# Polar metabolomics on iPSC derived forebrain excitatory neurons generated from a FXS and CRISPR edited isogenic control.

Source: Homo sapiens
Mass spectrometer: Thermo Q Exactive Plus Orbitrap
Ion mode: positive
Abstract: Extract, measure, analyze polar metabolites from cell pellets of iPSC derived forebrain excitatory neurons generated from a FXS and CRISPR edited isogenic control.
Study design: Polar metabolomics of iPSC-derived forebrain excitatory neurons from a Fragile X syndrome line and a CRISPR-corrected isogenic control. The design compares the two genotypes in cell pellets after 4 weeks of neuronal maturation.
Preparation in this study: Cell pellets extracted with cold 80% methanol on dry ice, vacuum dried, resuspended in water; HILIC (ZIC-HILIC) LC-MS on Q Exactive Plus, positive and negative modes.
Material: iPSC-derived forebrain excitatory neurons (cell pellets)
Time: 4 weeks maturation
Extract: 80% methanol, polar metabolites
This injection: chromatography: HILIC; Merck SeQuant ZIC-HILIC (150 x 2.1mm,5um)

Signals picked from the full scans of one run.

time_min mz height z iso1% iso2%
0.46 141.983 2.8e4 - - -
0.46 272.186 2.6e4 - - -
0.49 118.091 8.9e4 - - -
0.49 118.083 8.6e4 - - -
0.49 130.164 4.0e4 - - -
0.49 223.119 3.1e4 - - -
0.49 215.094 2.6e4 - - -
0.51 438.379 3.7e4 - - -
0.51 225.123 3.3e4 - - -
0.51 184.064 2.8e4 - - -
0.54 189.123 2.5e4 - - -
0.54 177.066 2.4e4 - - -
0.56 198.149 3.6e5 1 11 -
0.56 109.076 3.2e5 - - -
0.56 148.087 2.7e5 - - -
0.56 84.081 2.5e5 - - -
0.56 85.077 2.4e5 - - -
0.56 114.128 2.0e5 - - -
0.56 106.087 2.0e5 - - -
0.56 144.102 1.9e5 - - -
0.56 155.154 1.7e5 - - -
0.56 99.092 1.7e5 - - -
0.56 141.102 1.3e5 - - -
0.56 137.071 1.1e5 - - -
0.56 123.092 9.9e4 - - -
0.56 157.046 4.4e4 - - -
0.56 154.061 4.2e4 - - -
0.56 84.064 3.6e4 - - -
0.56 134.097 3.2e4 - - -
0.56 178.086 3.1e4 - - -
0.56 88.051 2.6e4 - - -
0.58 126.066 2.8e5 - - -
0.58 214.144 1.0e5 - - -
0.58 118.082 7.7e4 - - -
0.58 212.085 4.0e4 - - -
0.58 173.079 3.7e4 - - -
0.58 200.093 3.6e4 - - -
0.58 136.112 2.8e4 - - -
0.58 241.119 2.5e4 - - -
0.61 208.170 3.4e4 - - -
0.61 200.128 3.2e4 - - -
0.61 133.097 3.2e4 - - -
0.63 179.118 4.2e4 - - -
0.63 160.087 3.8e4 - - -
0.66 121.076 1.1e5 - - -
0.68 156.113 3.7e4 - - -
0.68 111.044 3.1e4 - - -
0.71 118.092 3.6e4 - - -
0.71 229.119 2.9e4 - - -
0.71 208.108 2.8e4 - - -
0.73 212.103 7.4e4 - - -
0.73 240.171 3.6e4 - - -
0.73 193.002 3.0e4 - - -
0.73 663.453 2.7e4 - - -
0.75 274.910 2.9e4 - - -
0.78 211.144 3.6e4 - - -
0.78 230.139 3.2e4 - - -
0.78 123.075 2.6e4 - - -
0.80 208.119 3.2e4 - - -
0.80 188.129 3.0e4 - - -
0.80 234.149 2.9e4 - - -
0.83 178.036 4.6e4 - - -
0.83 228.196 3.7e4 - - -
0.83 83.086 3.5e4 - - -
0.83 159.121 2.7e4 - - -
0.85 208.023 8.8e4 - - -
0.85 101.116 4.4e4 - - -
0.85 146.071 3.4e4 - - -
0.85 158.986 2.4e4 - - -
0.87 130.154 5.7e4 - - -
0.87 163.133 4.2e4 - - -
0.87 225.123 3.4e4 - - -
0.87 272.186 3.1e4 - - -
0.90 190.098 3.8e4 - - -
0.92 134.071 2.5e5 - - -
0.92 120.102 2.0e5 - - -
0.92 136.051 3.9e4 - - -
0.92 183.078 3.9e4 - - -
0.92 152.118 3.3e4 - - -
0.92 177.066 3.2e4 - - -
0.92 86.072 2.7e4 - - -
0.92 107.967 2.5e4 - - -
0.95 149.060 3.9e4 - - -
0.95 71.061 3.8e4 - - -
0.95 262.144 3.3e4 - - -
0.95 181.134 3.0e4 - - -
0.95 101.060 3.0e4 - - -
0.95 147.092 2.9e4 - - -
0.97 144.077 3.5e4 - - -
1.00 185.092 4.1e4 - - -
1.00 160.076 3.6e4 - - -
1.00 139.062 3.3e4 - - -
1.00 210.080 3.2e4 - - -
1.00 147.080 3.1e4 - - -
1.02 215.158 3.5e4 - - -
1.02 297.221 3.5e4 - - -
1.02 194.137 3.4e4 - - -
1.02 215.104 2.6e4 - - -
1.04 114.075 3.1e4 - - -
1.07 168.946 4.0e4 - - -
